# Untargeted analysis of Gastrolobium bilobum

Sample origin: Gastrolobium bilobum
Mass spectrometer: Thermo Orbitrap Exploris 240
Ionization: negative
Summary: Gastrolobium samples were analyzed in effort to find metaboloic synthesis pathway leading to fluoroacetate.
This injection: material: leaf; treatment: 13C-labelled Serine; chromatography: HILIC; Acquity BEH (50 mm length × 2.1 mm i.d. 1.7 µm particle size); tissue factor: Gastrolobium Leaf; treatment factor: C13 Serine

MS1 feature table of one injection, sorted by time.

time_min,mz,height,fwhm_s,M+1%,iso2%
0.40,155.035,5.2e4,1,-,-
0.41,277.060,3.3e5,1,13,35
0.41,405.073,7.4e4,1,-,-
0.41,231.027,7.2e4,1,-,-
0.41,405.130,6.9e4,1,-,-
0.41,319.166,6.7e4,2,-,-
0.41,170.884,5.5e4,2,-,-
0.41,207.919,3.1e5,17,-,-
0.41,91.055,9.4e4,2,-,-
0.41,248.018,8.6e4,1,-,-
0.41,249.153,7.3e4,1,-,-
0.41,171.066,6.0e4,2,-,-
0.41,257.819,6.0e5,1,-,-
0.41,259.816,2.1e5,1,-,-
0.41,261.893,1.7e5,1,-,-
0.41,299.866,1.5e5,1,-,-
0.41,297.869,1.4e5,1,-,-
0.41,194.856,1.3e5,1,-,-
0.41,196.853,1.2e5,1,-,-
0.41,199.805,1.2e5,1,-,-
0.41,366.857,9.8e4,1,-,-
0.41,292.896,9.6e4,1,-,-
0.41,153.869,7.5e4,2,-,-
0.41,188.895,7.2e4,1,-,-
0.41,207.066,6.6e4,2,-,-
0.41,224.909,4.5e5,9,-,-
0.41,212.885,3.7e5,1,-,-
0.41,186.898,2.6e5,1,-,-
0.41,213.883,1.8e5,1,-,-
0.41,168.887,1.7e5,2,-,-
0.41,383.848,9.3e4,1,-,-
0.41,342.950,8.8e4,1,-,-
0.41,122.894,5.0e4,1,-,-
0.42,224.827,2.8e5,2,-,-
0.42,344.952,8.2e4,2,-,-
0.42,226.824,7.1e4,3,-,-
0.42,222.830,2.6e5,1,-,-
0.42,382.162,1.7e5,2,-,-
0.42,231.037,9.8e4,1,-,-
0.42,168.041,9.5e4,1,-,-
0.42,60.475,5.7e4,4,-,-
0.42,316.739,5.2e4,1,-,-
0.42,419.986,1.5e5,1,-,-
0.42,425.135,8.0e4,2,-,-
0.42,119.908,4.9e4,1,-,-
0.42,490.015,5.9e4,1,-,-
0.43,251.846,3.4e5,3,-,-
0.43,193.911,1.5e5,5,-,-
0.43,262.966,1.0e5,1,-,-
0.43,103.919,8.0e4,3,-,-
0.43,224.078,6.5e4,1,-,-
0.43,226.870,6.2e4,1,-,-
0.43,174.041,5.5e4,2,-,-
0.43,307.865,5.1e4,1,-,-
0.43,249.849,5.2e5,4,-,-
0.43,249.892,4.3e5,6,-,-
0.43,246.895,3.8e5,6,-,-
0.43,341.943,3.4e5,2,-,-
0.43,161.082,3.2e5,2,-,-
0.43,278.865,2.1e5,3,-,-
0.43,290.070,1.5e5,3,-,-
0.43,233.878,1.3e5,2,-,-
0.43,237.036,8.1e4,4,-,-
0.43,399.830,8.1e4,1,-,-
0.43,310.860,6.9e4,2,-,-
0.43,135.895,5.2e4,1,-,-
0.43,276.868,5.7e5,6,-,-
0.43,286.897,4.5e5,5,-,-
0.43,227.059,1.5e5,3,-,-
0.43,252.916,1.1e5,3,-,-
0.43,232.859,1.0e5,7,-,-
0.43,316.932,9.2e4,1,-,-
0.43,352.992,9.1e4,7,-,-
0.43,273.883,3.0e5,6,-,-
0.43,389.064,2.3e5,6,-,-
0.43,62.985,2.1e5,2,-,-
0.43,260.897,2.1e5,2,-,-
0.43,186.906,2.0e5,2,-,-
0.43,266.912,1.7e5,5,-,-
0.43,332.895,1.5e5,7,-,-
0.43,299.892,1.5e5,5,-,-
0.43,209.949,1.4e5,2,-,-
0.43,206.910,1.4e5,3,-,-
0.43,281.943,1.2e5,1,-,-
0.43,177.908,9.6e4,5,-,-
0.43,202.929,9.1e4,4,-,-
0.43,202.965,8.0e4,1,-,-
0.43,228.905,7.5e4,1,-,-
0.43,301.891,6.7e4,1,-,-
0.44,450.198,2.0e5,2,-,-
0.44,185.963,1.0e5,1,-,-
0.44,343.922,8.6e4,1,-,-
0.44,264.944,7.8e4,1,-,-
0.44,142.929,7.4e4,2,-,-
0.44,191.020,6.7e4,2,-,-
0.44,254.924,6.5e4,1,-,-
0.44,245.903,4.6e5,6,-,-
0.44,247.918,3.3e5,6,-,-
0.44,259.878,3.2e5,6,-,-
0.44,293.943,1.4e5,1,-,-
0.44,148.970,1.4e5,3,-,-
0.44,258.902,1.3e5,3,-,-
0.44,103.040,1.0e5,2,-,-
0.44,348.869,9.7e4,3,-,-
0.44,224.871,1.2e5,4,-,-
0.44,121.029,9.9e4,1,-,-
0.44,428.845,9.7e4,5,-,-
0.44,191.056,8.9e4,5,-,-
0.44,245.984,8.5e4,3,-,-
0.44,313.935,8.5e4,2,-,-
0.44,201.906,8.2e4,4,-,-
0.44,251.889,7.8e4,1,-,-
0.44,134.895,3.7e5,2,-,-
0.44,263.016,1.7e5,8,-,-
0.44,319.889,1.3e5,6,-,-
0.44,306.120,6.5e4,2,-,-
0.44,253.843,5.2e4,1,-,-
0.45,93.008,5.0e5,9,-,-
0.45,169.021,1.9e5,2,-,-
0.45,246.927,1.2e5,6,-,-
0.45,365.849,1.2e5,6,-,-
0.45,207.906,8.7e4,3,-,-
0.45,318.980,4.9e4,1,-,-
0.45,247.899,1.6e5,6,-,-
0.45,405.037,1.6e5,6,-,-
0.45,204.932,1.3e5,4,-,-
0.45,283.989,8.5e4,5,-,-
0.45,171.066,8.3e4,2,-,-
0.45,220.927,7.0e4,6,-,-
0.45,382.840,2.5e5,6,-,-
0.45,334.884,1.7e5,6,-,-
0.45,231.883,9.1e4,7,-,-
0.45,296.935,6.3e4,3,-,-
0.45,62.985,1.9e5,4,-,-
0.45,290.908,9.6e4,6,-,-
0.45,174.041,5.4e4,1,-,-
0.46,396.151,2.0e5,2,-,-
0.46,103.921,1.3e5,4,-,-
0.46,244.976,1.3e5,2,-,-
0.46,368.966,1.2e5,6,-,-
0.46,261.874,1.2e5,6,-,-
0.46,222.874,1.0e5,7,-,-
0.46,263.917,8.6e4,5,-,-
0.46,204.085,8.5e4,4,-,-
0.46,119.908,5.5e4,1,-,-
0.46,316.921,1.2e5,7,-,-
0.46,188.895,7.0e4,3,-,-
0.46,384.940,5.7e4,3,-,-
0.46,323.953,1.1e5,2,-,-
0.46,333.899,9.3e4,3,-,-
0.46,134.865,6.5e4,2,-,-
0.46,399.830,5.9e4,2,-,-
0.46,149.914,2.2e5,6,-,-
0.46,159.887,1.7e5,6,-,-
0.46,161.885,1.3e5,5,-,-
0.46,292.896,7.0e4,4,-,-
0.46,146.035,5.0e4,1,-,-
0.47,411.119,1.0e5,3,-,-
0.47,387.843,7.9e4,3,-,-
0.47,425.135,6.9e4,1,-,-
0.47,474.041,6.6e4,4,-,-
0.47,155.866,5.7e4,1,-,-
0.47,253.843,5.3e4,1,-,-
0.47,249.922,2.2e5,6,-,-
0.47,163.912,1.2e5,6,-,-
0.47,163.929,7.4e4,10,-,-
0.47,326.109,1.9e5,2,-,-
0.47,120.032,1.9e5,1,-,-
0.47,233.936,8.4e4,2,-,-
0.47,242.907,7.8e4,3,-,-
0.47,279.928,5.9e4,1,-,-
0.47,390.870,4.9e4,1,-,-
0.47,237.886,1.0e5,7,-,-
0.47,195.912,6.2e4,1,-,-
0.47,75.009,5.3e4,2,-,-
0.48,119.908,5.8e4,4,-,-
0.48,246.864,9.7e4,6,-,-
0.48,211.921,7.1e4,6,-,-
0.48,162.914,4.0e5,6,-,-
0.48,311.857,3.1e5,6,-,-
0.48,282.902,5.1e5,5,-,-
0.48,136.892,2.0e5,7,-,-
0.48,184.032,8.9e4,7,-,-
0.48,228.905,8.6e4,4,-,-
0.48,207.906,8.0e4,2,-,-
0.48,234.833,5.7e4,2,-,-
0.49,431.192,1.8e5,2,-,-
0.49,226.909,1.7e5,6,-,-
0.49,145.919,6.0e4,2,-,-
0.49,135.895,8.4e4,5,-,-
0.49,313.935,6.5e4,2,-,-
0.49,212.911,6.0e4,4,-,-
0.49,450.199,3.6e5,2,-,-
0.49,278.068,1.6e5,1,-,-
0.49,256.086,7.6e4,1,-,-
0.49,251.889,5.3e4,2,-,-
0.49,269.906,1.7e5,5,-,-
0.49,385.848,1.6e5,6,-,-
0.49,163.897,1.4e5,5,-,-
0.49,227.055,1.3e5,4,-,-
